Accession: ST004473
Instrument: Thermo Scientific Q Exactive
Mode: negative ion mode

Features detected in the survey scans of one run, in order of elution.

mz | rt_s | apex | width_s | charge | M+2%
513.489 | 1041 | 3.8e5 | 11 | - | -
632.953 | 1041 | 3.8e5 | 15 | - | -
344.810 | 1041 | 3.3e5 | 11 | - | -
262.876 | 1041 | 2.9e5 | 13 | - | -
582.968 | 1041 | 2.8e5 | 8 | - | -
799.970 | 1041 | 2.6e5 | 8 | - | -
805.455 | 1041 | 1.8e5 | 7 | - | -
410.722 | 1041 | 1.6e5 | 19 | - | -
742.457 | 1041 | 1.6e5 | 6 | - | -
553.947 | 1041 | 8.4e4 | 4 | - | -
681.459 | 1041 | 3.9e5 | 7 | - | -
644.974 | 1041 | 2.4e5 | 10 | - | -
715.982 | 1041 | 2.2e5 | 4 | - | -
726.978 | 1041 | 1.9e5 | 5 | - | -
939.942 | 1041 | 1.8e5 | 7 | - | -
864.961 | 1041 | 1.7e5 | 5 | - | -
850.025 | 1042 | 3.9e5 | 8 | 2 | -
938.950 | 1042 | 3.8e5 | 3 | - | -
599.958 | 1042 | 3.6e5 | 11 | - | -
640.458 | 1042 | 3.5e5 | 7 | - | -
551.976 | 1042 | 3.3e5 | 6 | - | -
128.005 | 1042 | 3.2e5 | 26 | - | -
942.999 | 1042 | 2.9e5 | 3 | - | -
699.000 | 1042 | 2.7e5 | 8 | - | -
962.049 | 1042 | 2.5e5 | 6 | - | -
118.970 | 1042 | 2.5e5 | 8 | - | -
124.002 | 1042 | 2.3e5 | 19 | - | -
897.497 | 1042 | 2.2e5 | 12 | - | -
410.004 | 1042 | 2.2e5 | 3 | - | -
495.006 | 1042 | 2.2e5 | 15 | - | -
997.489 | 1042 | 1.9e5 | 7 | - | -
586.482 | 1042 | 1.8e5 | 7 | - | -
846.943 | 1042 | 1.7e5 | 5 | - | -
985.509 | 1042 | 1.6e5 | 4 | - | -
966.960 | 1043 | 3.7e5 | 15 | - | -
955.988 | 1043 | 3.5e5 | 8 | - | -
345.219 | 1043 | 3.4e5 | 22 | - | -
619.021 | 1043 | 3.4e5 | 7 | - | -
210.000 | 1043 | 3.1e5 | 20 | - | -
592.977 | 1043 | 2.8e5 | 8 | - | -
